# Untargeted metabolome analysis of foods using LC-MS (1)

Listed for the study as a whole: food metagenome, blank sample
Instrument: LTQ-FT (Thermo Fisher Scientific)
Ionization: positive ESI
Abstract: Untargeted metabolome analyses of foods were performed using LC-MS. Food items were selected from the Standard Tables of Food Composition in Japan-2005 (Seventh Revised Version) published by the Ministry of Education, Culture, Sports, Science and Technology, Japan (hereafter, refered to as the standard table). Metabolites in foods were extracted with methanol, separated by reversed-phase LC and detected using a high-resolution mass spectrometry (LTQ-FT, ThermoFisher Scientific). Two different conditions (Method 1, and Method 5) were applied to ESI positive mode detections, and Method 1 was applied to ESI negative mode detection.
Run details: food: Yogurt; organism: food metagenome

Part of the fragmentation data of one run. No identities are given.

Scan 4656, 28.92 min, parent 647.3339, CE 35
# ProductMz  I
394.220  8
411.226  15
429.255  12
430.417  14
448.335  28
498.297  13
516.319  58
611.460  14
629.384  100
630.366  8

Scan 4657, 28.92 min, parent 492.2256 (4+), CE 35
# ProductMz  I
240.126  17
478.984  25
479.886  13
483.589  25
500.519  12
564.779  16
570.674  100
594.625  31
600.695  59
606.707  35

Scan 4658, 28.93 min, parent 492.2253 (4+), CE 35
# ProductMz  I
477.058  21
479.223  37
480.287  18
483.549  24
558.514  22
570.573  100
594.434  28
600.528  52
606.672  39
1878.713  32

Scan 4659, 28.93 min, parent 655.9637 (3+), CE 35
# ProductMz  I
638.342  100
644.379  80
647.887  73
750.634  72
849.726  72
855.306  63
900.043  53
900.846  56
1950.857  37
1956.622  25

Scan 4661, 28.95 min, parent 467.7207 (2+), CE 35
# ProductMz  I
148.038  8
318.086  18
447.200  8
449.753  23
599.358  9
617.471  46
688.360  11
751.453  9
769.295  27
787.395  100

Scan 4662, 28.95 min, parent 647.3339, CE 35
# ProductMz  I
411.218  13
429.212  13
430.352  10
448.280  26
498.241  22
516.336  45
611.373  16
612.361  9
629.366  100
630.412  7

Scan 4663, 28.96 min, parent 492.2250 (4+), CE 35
# ProductMz  I
478.923  22
479.976  21
558.555  20
570.509  100
594.611  48
600.668  65
606.446  32
1893.107  23
1940.593  24
1951.432  23

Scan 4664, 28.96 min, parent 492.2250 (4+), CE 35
# ProductMz  I
240.058  17
479.231  26
483.486  20
558.530  18
570.602  100
594.369  30
600.773  52
606.608  37
1910.792  29
1967.323  27

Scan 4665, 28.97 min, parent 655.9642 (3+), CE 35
# ProductMz  I
638.275  68
644.119  58
750.307  71
750.997  41
849.630  38
855.248  100
900.204  74
1932.365  31
1955.102  34
1963.056  52

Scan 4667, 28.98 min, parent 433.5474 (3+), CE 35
# ProductMz  I
261.221  34
268.061  14
296.320  19
388.284  26
406.366  10
415.203  15
422.025  10
479.440  10
493.375  100
541.927  21

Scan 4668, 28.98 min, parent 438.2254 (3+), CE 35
# ProductMz  I
421.098  11
426.670  100
432.105  6
575.501  3
584.012  11

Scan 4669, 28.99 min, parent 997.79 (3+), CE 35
# ProductMz  I
1909.600  24
1960.403  15
1962.723  8
1977.376  13
1979.151  7
1986.844  7
1989.417  7
1992.742  11
1996.143  17
1999.160  100

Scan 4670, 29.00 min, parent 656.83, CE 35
# ProductMz  I
424.350  13
449.405  10
605.428  14
638.432  33
639.254  30
639.937  14
644.280  24
645.011  8
647.925  60
648.542  100

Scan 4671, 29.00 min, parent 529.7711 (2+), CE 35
# ProductMz  I
227.145  19
470.420  17
520.840  71
521.475  17
624.190  11
628.581  12
662.317  17
832.436  100
833.510  25
939.454  12

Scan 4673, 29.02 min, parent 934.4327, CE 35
# ProductMz  I
599.385  25
652.301  37
653.271  17
670.306  55
746.524  68
751.450  100
752.452  19
769.472  81
787.424  60
916.487  17

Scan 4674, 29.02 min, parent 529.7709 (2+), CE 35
# ProductMz  I
226.914  15
470.378  19
520.002  15
521.011  98
628.566  13
662.304  21
810.432  13
832.410  100
833.409  22
939.515  36

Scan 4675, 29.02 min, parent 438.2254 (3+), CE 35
# ProductMz  I
421.092  13
426.656  100
427.501  4
533.564  7
575.463  4
584.157  11

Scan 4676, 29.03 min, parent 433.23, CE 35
# ProductMz  I
261.120  100
268.177  68
285.997  23
296.109  9
361.978  7
388.367  8
397.092  14
406.420  13
415.208  90
421.969  6

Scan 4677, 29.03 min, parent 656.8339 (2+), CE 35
# ProductMz  I
605.456  17
638.336  13
639.266  18
639.994  13
644.203  10
648.192  100
648.892  17
691.532  16
750.576  12
855.170  12

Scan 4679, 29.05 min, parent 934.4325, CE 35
# ProductMz  I
599.418  17
652.369  47
653.368  20
670.223  46
746.446  62
751.411  100
752.388  19
769.326  95
787.447  77
916.450  23

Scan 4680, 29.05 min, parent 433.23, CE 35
# ProductMz  I
261.175  100
268.051  64
286.061  14
296.145  7
388.209  5
397.278  7
415.240  73
421.006  8
421.939  17

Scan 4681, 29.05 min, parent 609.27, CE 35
# ProductMz  I
487.024  4
543.095  4
551.750  12
560.582  100
600.427  5

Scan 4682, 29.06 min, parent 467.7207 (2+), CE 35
# ProductMz  I
148.035  10
318.180  23
449.897  20
458.798  40
599.343  13
617.268  62
688.354  11
769.277  31
787.376  100
788.370  24

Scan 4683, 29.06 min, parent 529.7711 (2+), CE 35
# ProductMz  I
227.158  11
520.081  15
521.013  91
619.851  16
662.431  15
718.436  12
832.363  100
833.524  19
939.551  25
940.686  10

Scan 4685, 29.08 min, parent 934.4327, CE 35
# ProductMz  I
599.333  22
652.369  39
653.203  23
670.270  46
746.446  60
751.410  100
752.336  22
769.350  91
787.378  61
916.575  19

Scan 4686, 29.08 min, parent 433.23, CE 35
# ProductMz  I
148.107  4
223.098  3
261.195  100
268.147  60
285.925  23
296.253  3
388.229  4
397.176  5
415.268  79
421.983  3

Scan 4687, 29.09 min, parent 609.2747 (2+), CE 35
# ProductMz  I
478.303  3
486.835  6
551.848  9
560.639  100
600.666  3
774.553  4
806.053  4

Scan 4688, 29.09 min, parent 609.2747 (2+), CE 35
# ProductMz  I
346.211  3
487.033  9
551.662  10
560.653  100
600.700  5
748.704  5
774.488  6
805.936  3
806.656  3

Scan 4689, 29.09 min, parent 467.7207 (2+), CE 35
# ProductMz  I
318.083  24
449.897  27
458.882  28
599.385  11
617.289  48
618.372  11
688.344  12
769.305  27
787.401  100
788.482  20

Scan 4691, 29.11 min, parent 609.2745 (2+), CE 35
# ProductMz  I
486.850  4
551.699  12
560.561  100
600.742  4
774.498  6

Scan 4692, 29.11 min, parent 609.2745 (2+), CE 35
# ProductMz  I
486.830  5
551.787  10
552.606  4
560.592  100
561.491  9
600.773  5
748.727  4
774.499  6

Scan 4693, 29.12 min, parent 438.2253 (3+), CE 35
# ProductMz  I
420.526  6
421.176  7
426.540  100
575.091  6
583.986  11

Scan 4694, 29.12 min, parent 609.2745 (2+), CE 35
# ProductMz  I
486.936  4
551.789  9
552.601  3
560.592  100
561.555  14
600.660  6
748.710  5
774.593  4
806.210  6

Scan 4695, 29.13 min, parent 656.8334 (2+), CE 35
# ProductMz  I
424.361  4
605.447  13
606.481  6
622.575  5
638.680  5
639.397  6
640.108  11
648.213  100
649.254  7
691.470  19

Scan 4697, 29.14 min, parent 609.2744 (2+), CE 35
# ProductMz  I
346.158  4
487.056  8
552.048  16
560.393  100
561.016  80
600.727  10
601.340  4
719.281  4
774.467  9
806.268  8

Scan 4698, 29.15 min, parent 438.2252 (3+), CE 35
# ProductMz  I
420.960  14
426.666  100
533.393  5
575.500  4
584.096  14

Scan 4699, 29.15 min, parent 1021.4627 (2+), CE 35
# ProductMz  I
1900.215  58
1928.073  79
1932.977  57
1946.296  76
1954.184  69
1961.774  70
1970.682  85
1972.423  100
1983.425  60
1988.242  97

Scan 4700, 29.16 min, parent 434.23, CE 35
# ProductMz  I
261.167  100
262.191  20
268.083  60
269.062  15
285.876  29
388.426  12
415.199  64
416.256  24
422.297  16
427.706  43

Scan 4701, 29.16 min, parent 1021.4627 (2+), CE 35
# ProductMz  I
901.882  48
910.900  36
1003.586  100
1879.686  34
1968.910  53
1979.941  36
1981.690  66
1987.144  62
1999.162  33
1999.892  24

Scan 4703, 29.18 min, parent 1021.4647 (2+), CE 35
# ProductMz  I
1925.206  69
1928.195  49
1943.648  32
1958.426  100
1963.713  25
1973.513  32
1975.537  24
1985.241  31
1986.930  56
1998.739  29

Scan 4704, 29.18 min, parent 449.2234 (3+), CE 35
# ProductMz  I
417.361  12
428.266  67
437.487  13
473.982  22
491.538  22
508.532  26
517.578  22
582.164  97
591.072  100
599.651  15

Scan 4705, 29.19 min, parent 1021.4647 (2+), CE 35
# ProductMz  I
901.905  27
910.945  38
1003.484  83
1899.624  40
1926.127  29
1927.338  33
1932.249  46
1943.518  36
1984.703  38
1997.111  100

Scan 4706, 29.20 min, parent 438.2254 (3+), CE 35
# ProductMz  I
420.890  12
426.609  100
533.544  5
575.046  6
583.846  7

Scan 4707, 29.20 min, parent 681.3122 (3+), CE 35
# ProductMz  I
901.949  33
911.049  26
1933.344  38
1933.970  100
1934.968  23
1949.765  40
1963.373  25
1983.525  64
1997.379  22
1998.095  32

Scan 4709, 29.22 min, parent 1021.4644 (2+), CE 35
# ProductMz  I
1898.769  22
1962.625  100
1964.605  81
1979.694  22
1984.767  20
1986.015  27
1988.416  22
1991.231  17
1994.648  24
1996.341  29

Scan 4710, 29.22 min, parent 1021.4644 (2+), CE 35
# ProductMz  I
1003.550  100
1923.093  62
1938.945  40
1942.266  39
1958.191  66
1958.892  65
1965.273  38
1967.050  58
1977.774  50
1995.464  42

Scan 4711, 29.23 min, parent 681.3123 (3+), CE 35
# ProductMz  I
669.405  42
901.906  36
910.950  51
919.882  43
1890.857  31
1938.172  45
1963.952  99
1970.752  51
1994.230  31
1995.974  100

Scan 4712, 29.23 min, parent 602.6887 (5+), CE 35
# ProductMz  I
563.030  7
694.662  4
699.014  27
703.521  100
716.074  5
888.018  4
1910.828  5
1964.957  4
1993.315  3

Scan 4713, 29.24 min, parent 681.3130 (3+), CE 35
# ProductMz  I
1901.550  10
1917.667  17
1947.801  25
1952.894  10
1971.426  100
1977.526  15
1979.077  28
1982.252  8
1985.496  20
1993.115  19

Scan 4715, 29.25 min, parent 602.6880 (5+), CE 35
# ProductMz  I
559.443  5
562.951  6
694.618  3
699.032  29
703.536  100
711.672  5
716.178  5
1940.540  4
1979.559  6
1984.701  7

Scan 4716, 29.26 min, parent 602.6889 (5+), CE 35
# ProductMz  I
559.608  3
563.070  8
661.864  3
699.128  29
703.579  100
716.204  5

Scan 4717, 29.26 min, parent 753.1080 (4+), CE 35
# ProductMz  I
698.990  27
703.451  75
704.122  6
854.140  4
887.989  4
918.478  4
931.643  30
936.967  5
937.618  100
1180.610  4

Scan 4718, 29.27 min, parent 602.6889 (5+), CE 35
# ProductMz  I
562.911  6
694.484  4
698.883  26
703.419  100
711.601  3
716.155  5
1997.262  5

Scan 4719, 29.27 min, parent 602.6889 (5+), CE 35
# ProductMz  I
563.102  6
699.097  29
703.611  100
716.448  5

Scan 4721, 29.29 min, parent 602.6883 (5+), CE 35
# ProductMz  I
559.389  3
563.028  7
666.181  3
699.042  26
703.522  100
716.315  5
1936.751  5
1981.872  4
1985.080  5

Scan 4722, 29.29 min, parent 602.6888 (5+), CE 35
# ProductMz  I
559.478  4
563.095  8
661.797  3
666.265  5
699.071  25
703.575  100
716.217  4

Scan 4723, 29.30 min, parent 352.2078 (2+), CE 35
# ProductMz  I
173.033  16
201.085  25
343.331  60
503.412  100
571.466  6

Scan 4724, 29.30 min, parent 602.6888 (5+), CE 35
# ProductMz  I
563.012  7
694.572  3
698.971  25
703.413  100
716.073  5

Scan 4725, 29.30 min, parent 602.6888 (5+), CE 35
# ProductMz  I
559.491  4
563.024  8
592.193  3
666.305  3
699.112  27
703.597  100
716.149  7

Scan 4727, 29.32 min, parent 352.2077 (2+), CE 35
# ProductMz  I
173.040  17
200.994  26
343.338  59
503.406  100
504.495  3
571.442  6

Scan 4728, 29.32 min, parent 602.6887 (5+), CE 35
# ProductMz  I
563.013  6
699.050  28
703.538  100
711.756  3
716.179  4
1986.607  3
1997.923  4

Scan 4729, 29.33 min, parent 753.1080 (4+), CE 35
# ProductMz  I
694.794  4
699.111  30
703.576  84
854.239  4
887.848  4
918.597  4
931.744  30
937.690  100
1959.151  14
1961.247  6

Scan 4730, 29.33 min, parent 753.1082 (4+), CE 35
# ProductMz  I
694.884  4
699.059  26
703.569  76
854.108  6
894.433  3
918.563  4
931.533  25
932.322  7
937.758  100
1851.756  5

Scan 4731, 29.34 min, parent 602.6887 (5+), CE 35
# ProductMz  I
563.082  6
694.724  3
699.123  31
703.609  100
711.873  3
716.330  6
1986.481  10

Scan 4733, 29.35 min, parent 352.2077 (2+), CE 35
# ProductMz  I
173.063  17
200.977  23
343.319  56
503.430  100
571.423  7

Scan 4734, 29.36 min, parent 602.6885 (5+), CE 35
# ProductMz  I
562.939  9
666.132  6
698.960  31
703.421  100
711.568  6
716.306  5
1899.351  5
1943.715  8
1986.780  12
1996.022  9

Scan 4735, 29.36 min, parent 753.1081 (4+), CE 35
# ProductMz  I
694.652  5
699.041  26
703.454  61
854.243  6
931.608  24
937.659  100
1180.776  4
1975.060  4
1982.840  5
1997.781  4

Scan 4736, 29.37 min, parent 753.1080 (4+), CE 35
# ProductMz  I
699.108  42
703.598  87
887.995  6
931.419  24
932.227  18
937.222  28
937.902  100
1180.769  6
1962.284  4
1978.650  8

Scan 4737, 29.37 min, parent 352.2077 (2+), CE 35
# ProductMz  I
173.036  19
200.985  33
343.425  71
503.390  100
504.405  25
571.395  6

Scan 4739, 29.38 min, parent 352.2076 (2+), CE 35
# ProductMz  I
173.063  20
200.969  31
202.076  4
343.437  72
503.383  100
504.374  29
571.420  5

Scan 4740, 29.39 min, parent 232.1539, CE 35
# ProductMz  I
84.875  32
172.943  100

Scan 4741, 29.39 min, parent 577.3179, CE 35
# ProductMz  I
314.249  7
371.208  6
377.143  5
389.176  6
424.170  24
432.368  7
442.190  52
460.243  100
541.338  14
559.335  19

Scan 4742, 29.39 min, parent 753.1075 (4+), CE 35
# ProductMz  I
699.063  46
703.560  100
704.533  6
854.111  6
887.803  6
931.683  39
937.415  89
938.124  57
1965.162  4
1969.402  21

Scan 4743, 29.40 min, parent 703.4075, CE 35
# ProductMz  I
458.419  5
571.440  10
686.477  100

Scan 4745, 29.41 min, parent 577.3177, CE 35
# ProductMz  I
371.103  6
389.196  6
424.214  23
432.312  10
442.188  49
460.216  100
523.303  5
541.372  15
558.837  5
559.489  18

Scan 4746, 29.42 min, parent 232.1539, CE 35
# ProductMz  I
84.943  29
172.995  100

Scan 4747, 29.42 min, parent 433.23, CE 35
# ProductMz  I
148.090  4
261.130  100
268.027  57
286.042  25
388.265  5
415.189  66
420.775  7
421.789  6

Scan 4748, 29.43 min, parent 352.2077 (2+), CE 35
# ProductMz  I
173.107  17
200.970  28
343.426  68
503.424  100
504.530  24
571.445  6

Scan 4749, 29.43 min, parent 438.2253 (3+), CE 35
# ProductMz  I
407.351  3
420.947  17
426.651  100
533.597  4
575.118  6
584.235  10

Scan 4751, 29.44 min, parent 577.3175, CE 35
# ProductMz  I
371.285  9
389.303  6
406.276  4
424.241  23
432.336  5
442.207  53
460.287  100
523.191  3
541.375  15
559.369  18

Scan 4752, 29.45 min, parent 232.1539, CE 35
# ProductMz  I
84.956  31
172.989  100

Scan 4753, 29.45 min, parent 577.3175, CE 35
# ProductMz  I
389.215  5
424.208  18
425.258  6
432.381  5
442.149  45
443.300  10
460.210  100
461.283  23
541.342  12
559.308  19

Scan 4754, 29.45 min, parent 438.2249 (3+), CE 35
# ProductMz  I
309.404  4
407.257  6
420.886  13
426.664  100
428.853  3
533.625  3
575.157  4
584.086  8

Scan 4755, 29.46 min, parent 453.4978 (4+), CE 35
# ProductMz  I
424.077  48
437.196  44
438.291  41
444.756  26
493.520  24
531.236  48
532.548  76
554.976  81
560.975  100
640.631  37

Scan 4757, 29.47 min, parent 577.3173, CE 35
# ProductMz  I
371.262  6
424.198  18
425.326  7
442.142  42
443.196  12
460.234  100
461.230  22
541.278  13
542.440  6
559.295  19

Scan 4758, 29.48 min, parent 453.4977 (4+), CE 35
# ProductMz  I
423.955  49
437.288  37
438.228  43
444.868  25
493.619  35
531.247  42
532.597  84
554.970  97
561.011  100
640.758  36

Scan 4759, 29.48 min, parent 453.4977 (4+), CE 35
# ProductMz  I
424.026  52
437.456  43
438.299  35
441.809  29
493.740  31
531.244  39
532.749  88
554.960  82
560.913  100
640.623  27

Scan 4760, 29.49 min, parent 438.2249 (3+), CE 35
# ProductMz  I
309.346  13
407.218  15
420.846  16
426.638  100
428.694  8
450.160  10
575.126  5
584.053  11
617.454  11
618.519  4

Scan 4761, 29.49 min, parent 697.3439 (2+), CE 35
# ProductMz  I
535.613  8
574.516  66
580.294  5
589.567  100
598.532  6
607.507  10
616.525  7
679.495  40
688.339  6

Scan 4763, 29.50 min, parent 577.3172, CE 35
# ProductMz  I
424.239  20
425.248  8
432.218  6
442.186  43
443.309  12
460.214  100
461.239  22
541.262  13
542.310  5
559.324  20

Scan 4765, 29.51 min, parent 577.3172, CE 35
# ProductMz  I
424.303  7
425.222  17
442.148  14
443.213  44
444.258  11
460.237  25
461.243  100
462.291  22
542.334  18
560.324  20

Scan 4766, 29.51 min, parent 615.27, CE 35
# ProductMz  I
470.302  5
498.328  9
506.309  6
515.773  7
516.377  100
527.336  5
553.354  4
571.411  43
596.134  4
597.381  59

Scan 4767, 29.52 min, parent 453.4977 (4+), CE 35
# ProductMz  I
424.072  68
437.319  27
438.231  29
493.612  31
531.242  39
532.562  60
537.381  31
554.950  75
560.960  100
640.628  34

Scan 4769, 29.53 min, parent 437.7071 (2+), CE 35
# ProductMz  I
240.102  17
251.117  11
258.095  11
309.204  57
407.257  100
422.160  14
428.669  19
450.123  66
606.447  18
617.407  73

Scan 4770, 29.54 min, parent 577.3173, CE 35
# ProductMz  I
425.181  19
426.155  19
442.195  17
443.206  43
444.230  32
460.341  40
461.239  100
462.330  67
560.349  21
561.305  18

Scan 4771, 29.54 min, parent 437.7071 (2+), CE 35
# ProductMz  I
240.049  15
309.365  60
407.278  100
408.379  15
426.539  74
428.747  34
450.144  58
451.170  20
617.404  54
618.429  18

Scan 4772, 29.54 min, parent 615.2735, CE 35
# ProductMz  I
470.375  6
498.322  15
506.273  9
516.246  100
517.302  5
527.389  6
571.356  46
596.743  8
597.393  56
598.350  4

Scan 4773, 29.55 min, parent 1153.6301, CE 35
# ProductMz  I
628.858  100
654.314  32
840.645  95
887.635  30
937.808  34
995.480  27
996.840  32
1051.691  14

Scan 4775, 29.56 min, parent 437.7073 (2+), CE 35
# ProductMz  I
240.058  16
251.129  9
258.128  9
309.308  64
407.249  100
422.120  15
428.953  17
450.194  66
606.463  17
617.447  72

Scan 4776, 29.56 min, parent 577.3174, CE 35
# ProductMz  I
424.385  6
425.256  19
442.218  12
443.235  38
444.319  10
460.225  26
461.225  100
462.243  20
542.309  14
560.289  24
